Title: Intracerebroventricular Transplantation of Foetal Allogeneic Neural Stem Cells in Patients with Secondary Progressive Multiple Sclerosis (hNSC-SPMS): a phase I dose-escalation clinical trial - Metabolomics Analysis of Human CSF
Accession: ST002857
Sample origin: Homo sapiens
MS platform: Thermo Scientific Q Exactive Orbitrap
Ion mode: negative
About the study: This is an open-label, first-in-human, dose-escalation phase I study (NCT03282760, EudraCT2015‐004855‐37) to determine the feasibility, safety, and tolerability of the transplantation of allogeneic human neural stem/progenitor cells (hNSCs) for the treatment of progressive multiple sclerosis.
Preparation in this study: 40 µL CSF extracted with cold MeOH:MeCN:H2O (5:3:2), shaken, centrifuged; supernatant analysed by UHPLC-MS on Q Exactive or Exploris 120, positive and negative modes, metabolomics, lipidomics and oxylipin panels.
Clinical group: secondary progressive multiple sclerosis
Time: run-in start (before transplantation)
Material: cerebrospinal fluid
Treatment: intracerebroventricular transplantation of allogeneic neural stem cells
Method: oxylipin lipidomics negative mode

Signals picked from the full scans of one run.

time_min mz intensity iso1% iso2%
2.88 118.9256 5.2e4 - -
2.88 251.0961 3.7e4 - -
2.90 369.1743 1.2e5 23 -
2.90 509.2394 3.5e4 - -
2.90 301.1662 2.0e4 - -
2.91 127.0389 2.9e4 - -
2.92 114.9350 2.0e4 - -
2.92 200.8584 2.0e4 - -
2.93 118.9256 5.1e4 - -
2.94 179.0707 1.6e5 11 -
2.94 221.0817 1.9e5 - -
2.97 304.0399 3.4e4 - -
2.99 118.9256 5.4e4 - -
2.99 269.1398 2.3e4 - -
2.99 173.1175 1.1e5 11 -
2.99 199.1334 9.2e4 13 -
2.99 273.1710 5.9e4 - -
3.01 528.2639 2.5e4 - -
3.01 377.0040 2.0e4 - -
3.02 304.9646 2.0e4 - -
3.03 613.3598 7.1e4 34 -
3.03 303.0027 5.5e4 - -
3.03 347.0114 4.9e4 - -
3.03 127.0389 2.6e4 - -
3.03 222.0848 2.5e4 - -
3.03 302.0052 6.6e4 - -
3.03 282.9951 4.6e4 - -
3.03 289.0696 3.7e4 - -
3.04 281.1371 4.6e4 - -
3.05 299.1866 3.0e4 - -
3.07 224.0320 6.5e4 - -
3.07 317.1971 3.5e4 - -
3.08 375.0247 1.8e5 26 17
3.08 357.0142 8.4e4 25 16
3.10 229.1443 1.2e5 14 -
3.10 439.1530 3.2e4 - -
3.10 291.0161 6.9e4 - -
3.10 300.0435 4.9e4 - -
3.10 365.0351 2.0e4 - -
3.11 315.0582 1.9e5 - -
3.11 351.0348 8.2e4 21 51
3.11 403.9462 7.7e4 23 41
3.11 118.9256 5.1e4 - -
3.11 413.9750 4.9e4 - -
3.11 316.0573 3.3e4 - -
3.11 317.0545 3.0e4 - -
3.11 385.0214 3.0e4 - -
3.11 359.0222 2.7e4 - -
3.11 295.1554 2.6e4 - -
3.12 239.0923 2.5e5 14 -
3.12 511.2914 1.0e5 25 -
3.12 195.1021 8.4e4 - -
3.12 261.0747 3.8e4 - -
3.14 249.1132 5.1e4 - -
3.14 624.3396 4.8e4 38 -
3.14 288.9368 2.0e4 - -
3.14 217.1123 3.2e4 - -
3.14 221.9829 2.1e4 - -
3.15 256.1919 9.8e4 - -
3.15 464.3019 4.3e4 - -
3.15 252.1066 2.1e4 - -
3.16 289.1060 3.3e4 - -
3.16 218.1187 2.7e4 - -
3.16 221.1181 1.2e5 9 -
3.16 118.9256 5.1e4 - -
3.20 195.1385 3.0e4 - -
3.21 215.1649 6.6e4 - -
3.21 315.1814 6.2e4 - -
3.22 321.1322 2.4e4 - -
3.23 209.1543 1.8e5 15 -
3.23 253.1446 8.7e4 16 -
3.23 324.2182 5.5e4 - -
3.26 301.0236 4.4e4 - -
3.26 256.2363 2.3e4 - -
3.27 299.0267 3.1e5 - -
3.27 193.0864 1.5e5 - -
3.27 300.0257 5.9e4 - -
3.27 427.0324 3.0e4 - -
3.27 271.1916 2.7e4 - -
3.27 255.0546 5.2e4 - -
3.27 446.2914 3.7e4 - -
3.27 261.0986 2.1e4 - -
3.28 300.0434 2.5e5 8 -
3.28 316.0572 1.7e5 - -
3.28 403.9460 1.4e5 22 42
3.28 301.0406 1.0e5 - -
3.28 413.9749 9.3e4 20 -
3.28 369.1742 6.3e4 - -
3.28 370.9775 6.3e4 - -
3.28 297.5822 5.4e4 - -
3.28 293.0129 5.0e4 - -
3.28 292.0154 4.8e4 - -
3.28 372.9732 4.5e4 - -
3.28 684.0363 4.0e4 - -
3.28 399.0100 3.8e4 - -
3.28 685.0353 3.4e4 - -
3.28 559.9966 3.3e4 - -
3.28 463.9571 2.5e4 - -
3.28 368.9771 2.5e4 - -
3.28 627.3747 2.4e4 - -
